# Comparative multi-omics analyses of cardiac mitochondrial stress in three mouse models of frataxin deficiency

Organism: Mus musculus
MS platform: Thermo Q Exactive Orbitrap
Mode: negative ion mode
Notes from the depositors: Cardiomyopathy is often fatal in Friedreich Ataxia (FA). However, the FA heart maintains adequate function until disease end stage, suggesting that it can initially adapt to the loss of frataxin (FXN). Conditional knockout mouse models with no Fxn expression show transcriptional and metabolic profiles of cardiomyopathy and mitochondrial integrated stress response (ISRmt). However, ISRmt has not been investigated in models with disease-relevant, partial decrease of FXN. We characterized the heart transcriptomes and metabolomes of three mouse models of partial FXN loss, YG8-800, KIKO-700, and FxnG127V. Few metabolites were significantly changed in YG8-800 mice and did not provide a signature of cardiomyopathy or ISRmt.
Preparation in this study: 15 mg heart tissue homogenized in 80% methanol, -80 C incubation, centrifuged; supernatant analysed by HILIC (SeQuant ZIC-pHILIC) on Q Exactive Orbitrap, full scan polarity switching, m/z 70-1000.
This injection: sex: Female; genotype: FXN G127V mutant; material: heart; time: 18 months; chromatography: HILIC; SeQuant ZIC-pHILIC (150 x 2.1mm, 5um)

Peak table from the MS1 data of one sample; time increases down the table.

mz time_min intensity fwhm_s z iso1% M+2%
217.035 9.81 1.6e4 20 - - -
158.127 9.81 1.6e4 36 - - -
160.025 9.81 1.3e4 19 - - -
242.080 9.83 1.2e5 15 - - -
124.999 9.83 6.9e4 47 - - -
293.068 9.83 4.0e4 7 - - -
545.253 9.83 3.9e4 23 - - -
116.934 9.83 3.8e4 130 - - -
121.041 9.83 2.6e4 100 - - -
294.083 9.83 2.2e4 30 - - -
128.040 9.83 2.0e4 19 - - -
87.045 9.83 2.0e4 97 - - -
205.025 9.83 1.7e4 35 - - -
141.067 9.83 1.6e4 9 - - -
113.026 9.83 1.2e4 17 - - -
143.046 9.86 4.8e4 15 - - -
114.029 9.86 2.1e4 15 - - -
692.285 9.86 2.0e4 13 - - -
135.056 9.86 2.0e4 10 - - -
649.303 9.86 1.8e4 10 - - -
241.217 9.86 1.4e4 40 - - -
234.098 9.88 3.1e4 111 - - -
162.041 9.88 2.5e4 31 - - -
213.068 9.88 2.4e4 20 - - -
212.053 9.88 1.9e4 15 - - -
321.130 9.88 1.8e4 6 - - -
302.101 9.88 1.7e4 9 - - -
284.110 9.88 1.4e4 11 - - -
559.246 9.90 4.1e4 22 - - -
265.104 9.90 2.8e4 10 - - -
238.050 9.90 2.5e4 5 - - -
302.055 9.92 1.1e5 11 - - -
130.101 9.92 1.0e5 17 - - -
88.062 9.92 8.6e4 21 - - -
206.030 9.92 7.3e4 22 - - -
916.477 9.92 6.9e4 16 - - -
272.074 9.92 5.9e4 24 - - -
190.072 9.92 5.4e4 12 - - -
103.004 9.92 5.2e4 39 - - -
131.054 9.92 4.9e4 12 - - -
